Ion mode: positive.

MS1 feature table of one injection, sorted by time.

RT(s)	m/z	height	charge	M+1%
102	220.023	8.5e3	-	-
102	290.085	7.3e3	-	-
103	236.073	2.8e4	-	-
103	79.018	9.8e3	-	-
103	257.975	8.4e3	-	-
103	162.007	5.6e3	-	-
104	128.019	2.7e4	-	-
104	160.987	1.8e4	-	-
105	273.955	1.4e4	-	-
105	118.122	1.2e4	-	-
105	203.033	1.1e4	-	-
105	187.056	7.2e3	-	-
105	112.050	5.6e3	-	-
105	262.166	5.8e3	-	-
106	293.072	7.8e3	1	14
106	189.067	5.6e3	1	17
106	123.054	1.1e4	-	-
106	232.927	6.0e3	-	-
106	272.933	6.0e3	-	-
107	275.073	3.4e4	-	-
107	134.118	1.5e4	1	8
107	159.027	1.3e4	-	-
107	255.945	8.6e3	-	-
109	158.961	7.8e3	-	-
109	334.522	7.0e3	-	-
109	279.096	6.7e3	-	-
109	297.110	8.8e3	-	-
109	257.979	7.1e3	-	-
110	453.123	8.0e3	-	-
110	192.066	6.9e3	-	-
110	246.206	7.3e3	-	-
111	167.013	9.4e3	-	-
111	255.942	8.8e3	-	-
112	630.085	3.5e4	-	-
112	346.033	3.1e4	2	26
112	327.060	2.2e4	2	21
112	334.518	1.7e4	-	-
112	668.030	1.3e4	-	-
112	383.011	6.1e3	-	-
112	652.056	5.6e3	-	-
112	112.050	3.1e4	-	-
112	542.066	2.6e4	1	19
112	355.038	2.6e4	2	24
112	136.062	2.1e4	-	-
112	653.107	1.6e4	1	24
112	278.071	8.8e3	-	-
112	338.047	8.7e3	2	28
112	388.010	8.0e3	2	32
112	631.081	6.8e3	1	31
112	397.011	6.1e3	2	39
112	263.350	5.9e3	-	-
112	330.056	5.8e3	-	-
113	153.041	1.1e4	-	-
113	555.999	8.9e3	1	23
113	255.945	7.4e3	-	-
113	152.057	4.8e4	-	-
113	354.030	2.3e4	2	25
113	669.103	1.8e4	1	27
113	464.080	1.1e4	1	17
113	518.055	6.7e3	1	24
113	479.580	2.9e4	2	34
113	498.556	1.3e4	2	56
113	556.004	6.7e3	-	-
114	254.161	2.0e4	-	-
114	487.038	8.5e3	-	-
114	263.071	7.0e3	-	-
114	210.050	5.6e3	-	-
114	95.049	4.5e4	1	6
114	250.038	4.2e4	1	12
114	118.066	3.9e4	-	-
114	120.338	3.6e4	-	-
114	149.060	2.8e4	1	11
114	102.046	1.8e4	-	-
114	91.054	1.8e4	1	8
114	369.110	1.7e4	-	-
114	654.092	1.5e4	1	23
114	119.073	1.4e4	-	-
114	267.029	1.3e4	-	-
114	93.070	1.2e4	-	-
114	188.067	1.1e4	-	-
114	204.033	8.5e3	-	-
114	302.001	8.1e3	-	-
114	468.066	5.8e3	2	35
114	77.038	1.0e4	-	-
114	333.992	8.9e3	-	-
114	234.059	6.1e3	-	-
115	339.066	1.1e4	2	23
115	281.113	6.0e3	-	-
115	550.116	1.0e4	-	-
115	491.584	7.7e3	2	34
115	294.536	7.0e3	-	-
115	589.137	1.3e4	1	24
115	279.096	1.2e4	1	17
115	314.048	6.1e3	2	30
115	439.597	5.5e3	-	-
116	306.052	1.6e4	-	-
116	462.100	9.9e3	1	20
116	573.145	9.6e3	-	-
116	476.035	5.5e3	-	-
116	336.069	6.6e4	1	11
116	367.151	4.3e4	-	-
116	617.203	4.3e4	1	23
116	298.114	1.5e4	-	-
116	440.087	6.5e3	2	46
117	440.970	6.9e3	-	-
117	587.613	5.7e3	3	76
117	240.102	4.6e4	1	16
118	262.083	1.8e4	-	-
118	255.942	8.6e3	-	-
118	250.093	3.7e4	1	12
118	488.231	1.8e4	1	26
118	263.593	5.8e3	-	-
118	447.550	5.6e3	-	-
118	404.082	5.4e3	-	-
118	574.125	1.2e4	-	-
118	423.056	6.7e3	2	36
118	306.541	6.5e3	-	-
119	305.087	3.4e4	-	-
119	256.177	8.4e3	-	-
119	265.080	3.6e4	-	-
119	509.219	8.3e3	2	49
119	327.050	8.0e3	-	-
120	231.907	6.1e3	-	-
120	270.168	2.0e4	-	-
120	364.873	7.7e3	-	-
121	279.093	7.0e4	-	-
121	88.951	3.4e4	-	-
121	362.887	3.3e4	-	-
121	316.050	2.8e4	-	-
121	198.938	1.7e4	-	-
121	77.037	1.1e4	-	-
121	100.111	1.1e4	-	-
121	231.907	9.8e3	-	-
121	101.950	6.3e3	-	-
121	290.945	8.3e3	-	-
122	154.990	6.9e3	-	-
122	348.103	1.6e4	1	15
122	326.143	7.8e3	-	-
123	316.174	9.5e3	2	30
123	247.128	1.4e4	1	12
123	126.993	6.1e3	-	-
124	218.151	7.8e3	-	-
124	295.126	6.7e3	-	-
125	318.167	5.2e3	-	-
125	236.999	5.2e3	-	-
126	275.019	9.3e3	-	-
126	172.309	3.5e4	-	-
127	195.120	9.5e3	-	-
127	233.074	6.5e3	-	-
127	516.087	5.3e3	2	39
128	334.111	6.8e3	-	-
128	252.071	5.5e3	-	-
128	384.113	3.0e4	1	16
129	424.196	1.4e4	2	41
129	255.942	1.2e4	-	-
129	201.123	7.6e3	-	-
129	247.128	3.7e4	1	10
129	272.933	7.8e3	-	-
129	257.975	7.3e3	-	-
130	236.073	7.2e3	-	-
130	431.534	7.2e3	-	-
130	118.122	8.5e3	-	-
131	408.882	1.9e4	1	8
131	361.173	6.3e3	-	-
132	207.110	1.7e4	-	-
132	70.013	6.3e3	-	-
133	173.079	6.9e3	-	-
133	254.135	6.1e3	-	-
133	297.168	1.5e4	2	33
133	417.245	1.4e4	1	23
133	255.942	1.2e4	-	-
134	365.209	2.7e4	2	34
134	365.214	2.4e4	1	11
134	165.046	8.0e3	2	16
134	517.256	5.3e3	-	-
134	302.196	4.3e4	1	16
134	202.012	5.7e3	-	-
135	185.016	1.7e4	-	-
135	244.050	7.6e3	-	-
135	210.058	5.6e3	-	-
135	226.037	1.2e4	-	-
135	270.191	9.7e3	-	-
135	169.045	5.4e3	-	-
136	391.228	1.2e4	1	9
136	218.151	8.3e3	-	-
136	236.995	5.5e3	-	-
137	397.704	8.0e3	-	-
138	136.062	7.0e4	1	6
138	360.017	2.0e4	1	12
138	320.078	1.7e4	1	16
138	239.149	1.6e4	-	-
138	277.103	5.7e3	-	-
138	165.048	7.1e3	-	-
138	494.009	5.9e3	2	62
138	272.936	8.3e3	-	-
138	494.263	5.9e3	-	-
138	218.974	5.6e3	-	-
139	255.942	1.3e4	-	-
139	230.141	6.1e3	-	-
140	243.181	5.5e4	2	27
